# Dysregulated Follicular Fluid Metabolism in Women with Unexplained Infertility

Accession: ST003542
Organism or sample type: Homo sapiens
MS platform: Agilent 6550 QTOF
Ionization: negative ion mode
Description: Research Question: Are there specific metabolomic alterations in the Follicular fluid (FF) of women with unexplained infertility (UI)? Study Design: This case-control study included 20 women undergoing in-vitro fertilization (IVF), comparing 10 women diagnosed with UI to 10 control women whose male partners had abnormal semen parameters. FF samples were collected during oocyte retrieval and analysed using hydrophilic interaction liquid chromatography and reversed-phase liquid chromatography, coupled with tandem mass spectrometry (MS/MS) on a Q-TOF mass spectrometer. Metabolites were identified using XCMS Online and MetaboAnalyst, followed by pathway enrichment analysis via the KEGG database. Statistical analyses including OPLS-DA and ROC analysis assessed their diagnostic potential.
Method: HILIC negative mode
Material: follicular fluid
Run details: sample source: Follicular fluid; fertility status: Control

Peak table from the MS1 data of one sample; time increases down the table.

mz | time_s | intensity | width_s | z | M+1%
421.0963 | 970 | 5.8e2 | 25 | - | -
439.3423 | 970 | 5.6e2 | 14 | - | -
329.0933 | 970 | 5.6e2 | 17 | - | -
274.9939 | 970 | 5.5e2 | 38 | - | -
402.9992 | 970 | 5.4e2 | 22 | - | -
377.0859 | 970 | 5.0e2 | 13 | - | -
434.9739 | 970 | 5.0e2 | 45 | - | -
137.0349 | 970 | 4.7e2 | 39 | - | -
489.3565 | 970 | 4.1e2 | 19 | - | -
161.0212 | 970 | 4.0e2 | 25 | - | -
339.1991 | 973 | 1.0e3 | 24 | - | -
283.2638 | 973 | 9.5e2 | 125 | - | -
145.0125 | 973 | 8.8e2 | 66 | - | -
251.0370 | 973 | 8.4e2 | 42 | - | -
463.3387 | 973 | 7.5e2 | 22 | - | -
467.3650 | 973 | 6.6e2 | 17 | - | -
115.0384 | 973 | 5.9e2 | 56 | - | -
643.2422 | 973 | 5.9e2 | 87 | - | -
285.0389 | 973 | 5.8e2 | 44 | - | -
396.8650 | 973 | 4.9e2 | 63 | - | -
232.9864 | 977 | 1.1e3 | 42 | - | -
176.0113 | 977 | 1.0e3 | 78 | - | -
264.9932 | 977 | 8.4e2 | 67 | - | -
279.9962 | 977 | 6.6e2 | 21 | - | -
128.9946 | 977 | 6.4e2 | 39 | - | -
188.0015 | 977 | 6.0e2 | 18 | - | -
134.0238 | 977 | 5.1e2 | 26 | - | -
288.0658 | 977 | 5.0e2 | 27 | - | -
152.9950 | 981 | 1.1e3 | 32 | - | -
158.0602 | 981 | 1.0e3 | 26 | - | -
186.9981 | 981 | 1.0e3 | 38 | - | -
266.9875 | 981 | 8.9e2 | 36 | - | -
284.9974 | 981 | 8.3e2 | 33 | - | -
167.0617 | 981 | 7.8e2 | 19 | - | -
118.9799 | 981 | 7.7e2 | 71 | - | -
306.9985 | 981 | 6.5e2 | 52 | - | -
226.9942 | 981 | 6.1e2 | 25 | - | -
207.0072 | 981 | 5.5e2 | 31 | - | -
215.9134 | 981 | 5.4e2 | 36 | - | -
256.9825 | 981 | 5.1e2 | 31 | - | -
318.8874 | 981 | 5.0e2 | 45 | - | -
254.9863 | 984 | 1.1e3 | 50 | - | -
208.9857 | 984 | 8.8e2 | 36 | - | -
252.9878 | 984 | 8.8e2 | 27 | - | -
140.0488 | 984 | 8.1e2 | 26 | - | -
323.0102 | 984 | 7.6e2 | 47 | - | -
164.9977 | 984 | 7.0e2 | 44 | - | -
108.0220 | 984 | 7.0e2 | 31 | - | -
139.0020 | 984 | 4.3e2 | 41 | - | -
308.9991 | 987 | 1.0e3 | 44 | - | -
216.9896 | 987 | 1.0e3 | 38 | - | -
178.9910 | 987 | 7.2e2 | 31 | - | -
231.9941 | 987 | 5.4e2 | 26 | - | -
314.9050 | 992 | 1.1e3 | 27 | - | -
228.9942 | 992 | 1.1e3 | 25 | - | -
160.9773 | 992 | 7.9e2 | 15 | - | -
114.9885 | 992 | 7.4e2 | 20 | - | -
311.9109 | 992 | 6.4e2 | 17 | - | -
277.9325 | 992 | 3.9e2 | 21 | - | -
155.9120 | 996 | 6.9e2 | 17 | - | -
355.9976 | 996 | 4.9e2 | 59 | - | -
142.9935 | 996 | 4.8e2 | 27 | - | -
297.0274 | 999 | 1.0e3 | 18 | - | -
299.8193 | 999 | 1.0e3 | 22 | - | -
252.9410 | 999 | 7.9e2 | 24 | - | -
407.9313 | 999 | 4.7e2 | 13 | - | -
258.7654 | 999 | 3.1e2 | 19 | - | -
201.8329 | 1002 | 7.1e2 | 24 | - | -
260.8154 | 1002 | 5.3e2 | 26 | - | -
329.0452 | 1002 | 4.8e2 | 21 | - | -
369.0268 | 1002 | 4.4e2 | 17 | - | -
161.9458 | 1005 | 1.1e3 | 27 | - | -
373.9025 | 1005 | 9.0e2 | 24 | - | -
120.9364 | 1005 | 7.1e2 | 53 | - | -
178.9483 | 1005 | 5.9e2 | 41 | - | -
276.9837 | 1005 | 3.9e2 | 15 | - | -
365.0219 | 1008 | 9.5e2 | 28 | - | -
146.9600 | 1008 | 9.1e2 | 20 | - | -
282.0738 | 1008 | 9.0e2 | 19 | - | -
332.9126 | 1008 | 7.1e2 | 18 | - | -
143.8874 | 1008 | 5.1e2 | 26 | - | -
205.0888 | 1008 | 4.8e2 | 15 | - | -
151.9174 | 1008 | 4.7e2 | 18 | - | -
136.9324 | 1008 | 4.7e2 | 22 | - | -
203.8295 | 1008 | 4.4e2 | 20 | - | -
110.9076 | 1008 | 4.3e2 | 19 | - | -
305.0481 | 1009 | 7.1e2 | 29 | - | -
400.9985 | 1009 | 6.6e2 | 17 | - | -
331.9197 | 1009 | 5.6e2 | 24 | - | -
121.0287 | 1009 | 4.7e2 | 31 | - | -
177.8410 | 1009 | 3.1e2 | 15 | - | -
335.9280 | 1011 | 1.1e3 | 113 | - | -
265.8476 | 1014 | 4.9e2 | 27 | - | -
158.8922 | 1014 | 3.6e2 | 16 | - | -
313.0801 | 1016 | 6.3e2 | 53 | - | -
211.8741 | 1018 | 2.6e2 | 13 | - | -
263.8528 | 1019 | 6.3e2 | 21 | - | -
127.0020 | 1020 | 5.0e2 | 23 | - | -
161.9475 | 1023 | 8.0e2 | 12 | - | -
177.0404 | 1023 | 4.6e2 | 31 | - | -
110.9415 | 1025 | 1.1e3 | 19 | - | -
156.9289 | 1025 | 7.7e2 | 30 | - | -
128.0073 | 1025 | 3.5e2 | 11 | - | -
448.5532 | 1027 | 1.0e3 | 12 | - | -
312.6899 | 1027 | 7.9e2 | 14 | - | -
158.9238 | 1027 | 5.0e2 | 17 | - | -
436.5666 | 1027 | 3.8e2 | 6 | - | -
248.9056 | 1027 | 3.3e2 | 9 | - | -
438.5649 | 1028 | 9.0e2 | 10 | - | -
114.9382 | 1028 | 6.3e2 | 12 | - | -
138.8680 | 1029 | 1.1e3 | 18 | - | -
302.7009 | 1029 | 8.7e2 | 10 | - | -
112.9390 | 1029 | 7.5e2 | 19 | - | -
144.9030 | 1029 | 7.1e2 | 15 | - | -
118.0268 | 1029 | 7.0e2 | 14 | - | -
140.8667 | 1029 | 5.2e2 | 12 | - | -
342.9841 | 1029 | 4.2e2 | 12 | - | -
114.9882 | 1029 | 3.7e2 | 11 | - | -
198.9221 | 1030 | 7.2e2 | 20 | - | -
146.9002 | 1030 | 5.1e2 | 13 | - | -
148.8991 | 1030 | 5.0e2 | 12 | - | -
136.8671 | 1031 | 1.1e3 | 30 | - | -
180.9718 | 1031 | 4.6e2 | 5 | - | -
202.9178 | 1031 | 4.6e2 | 12 | - | -
190.9287 | 1031 | 3.5e2 | 12 | - | -
104.9087 | 1032 | 6.2e2 | 12 | - | -
450.5509 | 1032 | 6.0e2 | 12 | - | -
146.9611 | 1032 | 4.6e2 | 24 | - | -
208.9096 | 1032 | 3.8e2 | 19 | - | -
122.8923 | 1032 | 3.8e2 | 11 | - | -
242.8122 | 1032 | 3.4e2 | 23 | - | -
192.8714 | 1035 | 6.2e2 | 23 | - | -
102.9094 | 1035 | 5.0e2 | 15 | - | -
203.8328 | 1035 | 4.8e2 | 23 | - | -
143.8632 | 1035 | 3.8e2 | 11 | - | -
301.8839 | 1035 | 3.4e2 | 13 | - | -
182.8606 | 1035 | 3.4e2 | 19 | - | -
110.9077 | 1035 | 3.1e2 | 16 | - | -
305.0450 | 1037 | 8.1e2 | 10 | - | -
272.8991 | 1037 | 4.5e2 | 9 | - | -
126.9996 | 1037 | 3.7e2 | 8 | - | -
265.8497 | 1039 | 5.6e2 | 17 | - | -
222.8060 | 1039 | 5.1e2 | 11 | - | -
146.9383 | 1039 | 5.0e2 | 41 | - | -
152.9788 | 1040 | 8.4e2 | 14 | - | -
201.8335 | 1041 | 9.4e2 | 104 | - | -
373.9022 | 1043 | 9.6e2 | 94 | - | -
297.1014 | 1043 | 3.9e2 | 26 | - | -
190.9959 | 1043 | 3.1e2 | 17 | - | -
304.0551 | 1044 | 6.3e2 | 40 | - | -
123.0086 | 1044 | 4.3e2 | 15 | - | -
134.8933 | 1046 | 8.1e2 | 69 | - | -
375.8990 | 1046 | 4.1e2 | 57 | - | -
136.9085 | 1046 | 2.5e2 | 16 | - | -
168.9487 | 1048 | 6.7e2 | 60 | - | -
138.9203 | 1048 | 5.1e2 | 13 | - | -
260.8153 | 1051 | 7.3e2 | 64 | - | -
121.0279 | 1051 | 4.7e2 | 33 | - | -
371.9050 | 1052 | 1.1e3 | 96 | - | -
177.0413 | 1053 | 8.0e2 | 26 | - | -
185.8755 | 1053 | 5.2e2 | 33 | - | -
112.9858 | 1053 | 4.7e2 | 46 | - | -
183.9128 | 1053 | 4.6e2 | 36 | - | -
257.0692 | 1054 | 1.0e3 | 122 | - | -
158.9071 | 1054 | 5.0e2 | 11 | - | -
228.8491 | 1054 | 3.6e2 | 26 | - | -
182.8813 | 1055 | 5.7e2 | 22 | - | -
216.8080 | 1055 | 5.0e2 | 48 | - | -
232.9248 | 1055 | 4.8e2 | 14 | - | -
122.8938 | 1055 | 4.5e2 | 23 | - | -
299.9517 | 1056 | 5.5e2 | 68 | - | -
330.9191 | 1056 | 5.2e2 | 20 | - | -
111.0076 | 1056 | 4.9e2 | 13 | - | -
140.9177 | 1056 | 4.3e2 | 37 | - | -
179.8408 | 1058 | 7.2e2 | 26 | - | -
143.8661 | 1058 | 3.9e2 | 31 | - | -
325.0175 | 1058 | 3.7e2 | 19 | - | -
152.8826 | 1060 | 5.7e2 | 12 | - | -
253.0196 | 1060 | 3.8e2 | 14 | - | -
258.9224 | 1062 | 4.5e2 | 15 | - | -
154.9287 | 1065 | 8.9e2 | 28 | - | -
258.9201 | 1065 | 4.4e2 | 20 | - | -
268.7975 | 1065 | 3.1e2 | 12 | - | -
180.9741 | 1066 | 9.0e2 | 37 | - | -
138.9201 | 1066 | 6.7e2 | 100 | - | -
113.0237 | 1066 | 3.8e2 | 35 | - | -
270.7982 | 1066 | 3.7e2 | 19 | - | -
255.2313 | 1067 | 5.5e2 | 63 | - | -
310.8796 | 1067 | 4.1e2 | 16 | - | -
218.8080 | 1068 | 8.0e2 | 71 | - | -
203.8314 | 1068 | 5.8e2 | 69 | - | -
150.9827 | 1068 | 5.7e2 | 25 | - | -
127.0030 | 1068 | 5.1e2 | 45 | - | -
158.9522 | 1068 | 4.1e2 | 14 | - | -
138.8678 | 1068 | 3.4e2 | 11 | - | -
152.9783 | 1070 | 8.5e2 | 31 | - | -
193.0532 | 1070 | 8.0e2 | 72 | - | -
154.9593 | 1070 | 7.0e2 | 10 | - | -
306.9334 | 1072 | 1.0e3 | 19 | - | -
345.0906 | 1072 | 3.0e2 | 22 | - | -
301.8269 | 1074 | 2.9e2 | 11 | - | -
257.0645 | 1077 | 7.8e2 | 18 | - | -
247.0989 | 1077 | 5.9e2 | 58 | - | -
224.8401 | 1077 | 4.1e2 | 14 | - | -
202.8037 | 1077 | 3.8e2 | 10 | - | -
263.8885 | 1077 | 3.2e2 | 18 | - | -
268.8005 | 1078 | 4.8e2 | 16 | - | -
237.0908 | 1079 | 4.5e2 | 79 | - | -
356.9913 | 1080 | 5.5e2 | 19 | - | -
158.8917 | 1080 | 4.9e2 | 39 | - | -
152.8832 | 1080 | 4.8e2 | 45 | - | -
254.9392 | 1080 | 4.4e2 | 21 | - | -
228.8488 | 1080 | 3.6e2 | 24 | - | -
305.0476 | 1082 | 9.0e2 | 55 | - | -
127.0394 | 1082 | 5.1e2 | 39 | - | -
204.8257 | 1084 | 5.8e2 | 35 | - | -
179.8434 | 1084 | 5.2e2 | 12 | - | -
131.8893 | 1084 | 4.2e2 | 15 | - | -
110.9079 | 1084 | 3.4e2 | 24 | - | -
200.9190 | 1086 | 6.5e2 | 61 | - | -
296.9070 | 1086 | 5.4e2 | 37 | - | -
121.0287 | 1086 | 5.1e2 | 52 | - | -
170.9435 | 1086 | 4.7e2 | 8 | - | -
343.9942 | 1086 | 4.6e2 | 25 | - | -
268.7976 | 1086 | 4.0e2 | 13 | - | -
284.9446 | 1086 | 2.6e2 | 10 | - | -
210.9484 | 1087 | 1.1e3 | 74 | - | -
280.9369 | 1087 | 9.8e2 | 73 | - | -
260.7865 | 1087 | 6.4e2 | 45 | - | -
258.7696 | 1087 | 4.7e2 | 31 | - | -
316.8776 | 1087 | 3.1e2 | 15 | - | -
208.9115 | 1088 | 5.3e2 | 20 | - | -
182.8798 | 1089 | 4.0e2 | 18 | - | -
165.8357 | 1091 | 1.1e3 | 55 | - | -
320.7436 | 1091 | 3.1e2 | 18 | - | -
234.9309 | 1094 | 8.9e2 | 85 | - | -
136.8700 | 1094 | 6.7e2 | 14 | - | -
260.8120 | 1094 | 5.3e2 | 26 | - | -
120.9370 | 1094 | 4.3e2 | 58 | - | -
208.8465 | 1094 | 3.3e2 | 19 | - | -
141.8680 | 1096 | 7.0e2 | 49 | - | -
299.8282 | 1096 | 3.7e2 | 47 | - | -
151.9201 | 1096 | 2.4e2 | 16 | - | -
246.9257 | 1098 | 6.8e2 | 82 | - | -
266.8019 | 1098 | 6.0e2 | 42 | - | -
264.7803 | 1099 | 7.7e2 | 56 | - | -
198.9537 | 1099 | 7.5e2 | 42 | - | -
261.8922 | 1099 | 4.2e2 | 37 | - | -
154.9463 | 1100 | 9.8e2 | 9 | - | -
175.8273 | 1100 | 9.4e2 | 47 | - | -
158.9522 | 1100 | 5.5e2 | 14 | - | -
301.8841 | 1100 | 4.0e2 | 16 | - | -
129.8924 | 1101 | 6.3e2 | 66 | - | -
270.9108 | 1101 | 4.2e2 | 14 | - | -
216.8077 | 1101 | 4.1e2 | 21 | - | -
330.9200 | 1102 | 8.3e2 | 73 | - | -
171.0193 | 1102 | 4.8e2 | 41 | - | -
371.9028 | 1105 | 6.9e2 | 15 | - | -
270.7977 | 1105 | 5.3e2 | 57 | - | -
202.8282 | 1105 | 5.1e2 | 37 | - | -
116.9274 | 1107 | 9.6e2 | 169 | - | -
127.0021 | 1107 | 4.0e2 | 25 | - | -
230.8465 | 1107 | 3.7e2 | 32 | - | -
206.8696 | 1107 | 2.6e2 | 12 | - | -
315.8343 | 1109 | 3.7e2 | 23 | - | -
150.8597 | 1110 | 1.1e3 | 72 | - | -
220.9273 | 1110 | 6.1e2 | 54 | - | -
111.0076 | 1110 | 3.3e2 | 14 | - | -
156.9546 | 1111 | 7.7e2 | 74 | - | -
148.9491 | 1111 | 5.5e2 | 78 | - | -
110.9053 | 1111 | 5.4e2 | 9 | - | -
161.9468 | 1111 | 3.4e2 | 16 | - | -
180.9731 | 1112 | 8.9e2 | 47 | - | -
257.0663 | 1112 | 8.5e2 | 21 | - | -
260.9272 | 1112 | 6.4e2 | 13 | - | -
204.0846 | 1112 | 3.9e2 | 13 | - | -
202.9608 | 1112 | 3.4e2 | 9 | - | -
299.9501 | 1112 | 3.3e2 | 11 | - | -
260.7844 | 1113 | 7.5e2 | 15 | - | -
260.8163 | 1119 | 5.2e2 | 37 | - | -
146.9624 | 1119 | 4.7e2 | 25 | - | -
260.9325 | 1121 | 7.0e2 | 27 | - | -
208.9336 | 1121 | 3.5e2 | 8 | - | -
256.7678 | 1122 | 6.4e2 | 32 | - | -
146.0226 | 1122 | 4.5e2 | 10 | - | -
148.9466 | 1122 | 3.9e2 | 24 | - | -
127.0384 | 1122 | 3.6e2 | 22 | - | -
204.9562 | 1124 | 6.1e2 | 22 | - | -
146.9385 | 1124 | 4.8e2 | 14 | - | -
371.9062 | 1125 | 7.1e2 | 24 | - | -
113.0242 | 1125 | 4.2e2 | 33 | - | -
356.9210 | 1125 | 3.8e2 | 11 | - | -
206.8229 | 1125 | 3.4e2 | 15 | - | -
228.8511 | 1125 | 3.4e2 | 17 | - | -
151.9195 | 1125 | 3.4e2 | 15 | - | -
264.8531 | 1125 | 3.3e2 | 8 | - | -
261.8114 | 1126 | 7.9e2 | 17 | - | -
158.9780 | 1129 | 1.0e3 | 20 | - | -
158.9519 | 1129 | 8.2e2 | 34 | - | -
204.8245 | 1129 | 7.4e2 | 33 | - | -
260.7869 | 1129 | 6.6e2 | 15 | - | -
218.8076 | 1129 | 4.5e2 | 27 | - | -
177.0011 | 1129 | 3.6e2 | 28 | - | -
112.9849 | 1131 | 8.0e2 | 49 | - | -
258.7670 | 1131 | 6.7e2 | 35 | - | -
200.9212 | 1131 | 6.1e2 | 33 | - | -
202.8265 | 1131 | 4.7e2 | 19 | - | -
123.0078 | 1131 | 4.6e2 | 31 | - | -
118.0290 | 1133 | 1.0e3 | 33 | - | -
265.8490 | 1133 | 8.9e2 | 62 | - | -
356.9921 | 1133 | 5.7e2 | 45 | - | -
296.9073 | 1133 | 4.9e2 | 48 | - | -
263.8497 | 1134 | 8.4e2 | 11 | - | -
152.9776 | 1134 | 8.1e2 | 38 | - | -
299.8284 | 1134 | 4.2e2 | 9 | - | -
255.2327 | 1135 | 5.9e2 | 57 | - | -
254.9390 | 1135 | 5.4e2 | 40 | - | -
301.8267 | 1135 | 3.8e2 | 9 | - | -
256.9539 | 1136 | 7.4e2 | 98 | - | -
203.8306 | 1136 | 3.3e2 | 11 | - | -
210.9499 | 1137 | 9.8e2 | 18 | - | -
268.7990 | 1137 | 6.8e2 | 13 | - | -
136.9126 | 1137 | 3.4e2 | 12 | - | -
246.9266 | 1139 | 6.8e2 | 42 | - | -
152.8828 | 1139 | 6.5e2 | 28 | - | -
150.8870 | 1139 | 6.3e2 | 100 | - | -
143.8875 | 1139 | 6.1e2 | 50 | - | -
204.9531 | 1139 | 5.7e2 | 14 | - | -
121.0281 | 1139 | 4.8e2 | 11 | - | -
218.9288 | 1139 | 2.6e2 | 13 | - | -
150.9822 | 1145 | 5.2e2 | 67 | - | -
192.9895 | 1145 | 4.2e2 | 14 | - | -
190.8928 | 1145 | 3.4e2 | 9 | - | -
313.8800 | 1146 | 1.1e3 | 12 | - | -
310.8795 | 1146 | 1.1e3 | 17 | - | -
146.0440 | 1146 | 9.8e2 | 8 | - | -
316.8771 | 1146 | 9.5e2 | 10 | - | -
311.8813 | 1146 | 8.0e2 | 20 | - | -
243.8639 | 1146 | 5.5e2 | 7 | - | -
126.8815 | 1146 | 4.0e2 | 10 | - | -
211.0003 | 1146 | 3.7e2 | 10 | - | -
132.9953 | 1147 | 1.1e3 | 122 | - | -
256.7708 | 1147 | 6.9e2 | 22 | - | -
137.0244 | 1147 | 5.2e2 | 8 | - | -
261.8091 | 1147 | 2.9e2 | 8 | - | -
168.9477 | 1148 | 9.5e2 | 87 | - | -
315.8332 | 1148 | 7.7e2 | 31 | - | -
120.8984 | 1148 | 4.5e2 | 11 | - | -
313.0809 | 1148 | 3.5e2 | 5 | - | -
172.9586 | 1149 | 5.0e2 | 11 | - | -
355.9958 | 1149 | 4.1e2 | 7 | - | -
317.8299 | 1150 | 6.5e2 | 69 | - | -
217.8641 | 1152 | 7.1e2 | 19 | - | -
264.9907 | 1152 | 3.3e2 | 25 | - | -
182.9503 | 1154 | 4.5e2 | 12 | - | -
367.0209 | 1154 | 3.9e2 | 7 | - | -
171.0181 | 1154 | 3.5e2 | 9 | - | -
228.8512 | 1155 | 7.8e2 | 64 | - | -
513.1688 | 1155 | 3.5e2 | 12 | - | -
154.9729 | 1156 | 1.0e3 | 24 | - | -
130.0654 | 1156 | 7.9e2 | 37 | - | -
110.9058 | 1156 | 4.8e2 | 17 | - | -
416.6079 | 1156 | 3.9e2 | 18 | - | -
136.9131 | 1156 | 3.6e2 | 8 | - | -
304.0509 | 1157 | 1.1e3 | 6 | - | -
215.8669 | 1157 | 1.1e3 | 50 | - | -
207.9299 | 1157 | 7.6e2 | 55 | - | -
358.9885 | 1157 | 5.2e2 | 29 | - | -
281.0693 | 1158 | 1.1e3 | 68 | - | -
204.0848 | 1158 | 1.0e3 | 39 | - | -
134.9856 | 1158 | 2.8e2 | 10 | - | -
132.0287 | 1159 | 7.8e2 | 11 | - | -
339.0143 | 1159 | 6.8e2 | 59 | - | -
186.8679 | 1159 | 6.7e2 | 14 | - | -
198.9094 | 1159 | 4.5e2 | 9 | - | -
117.0536 | 1160 | 6.4e2 | 14 | - | -
196.9435 | 1160 | 6.2e2 | 72 | - | -
182.9553 | 1160 | 4.8e2 | 9 | - | -
418.6053 | 1160 | 3.4e2 | 15 | - | -
414.9479 | 1160 | 3.2e2 | 9 | - | -
176.9622 | 1160 | 2.7e2 | 6 | - | -
143.8649 | 1161 | 8.3e2 | 53 | - | -
283.0674 | 1161 | 4.9e2 | 15 | - | -
194.8597 | 1161 | 2.8e2 | 16 | - | -
425.0803 | 1162 | 1.1e3 | 16 | - | -
343.0688 | 1162 | 9.9e2 | 65 | - | -
319.0209 | 1162 | 5.2e2 | 21 | - | -
355.9982 | 1162 | 4.6e2 | 28 | - | -
172.8897 | 1162 | 4.3e2 | 24 | - | -
190.8550 | 1162 | 3.6e2 | 18 | - | -
112.9044 | 1162 | 2.8e2 | 21 | - | -
341.0115 | 1163 | 6.1e2 | 46 | - | -
129.8674 | 1163 | 5.0e2 | 122 | - | -
491.1933 | 1163 | 4.8e2 | 31 | - | -
119.9136 | 1163 | 3.6e2 | 10 | - | -
217.8561 | 1165 | 7.4e2 | 17 | - | -
306.0526 | 1165 | 7.2e2 | 17 | - | -
127.0023 | 1165 | 3.9e2 | 10 | - | -
120.9355 | 1165 | 2.6e2 | 24 | - | -
187.8741 | 1166 | 5.7e2 | 12 | - | -
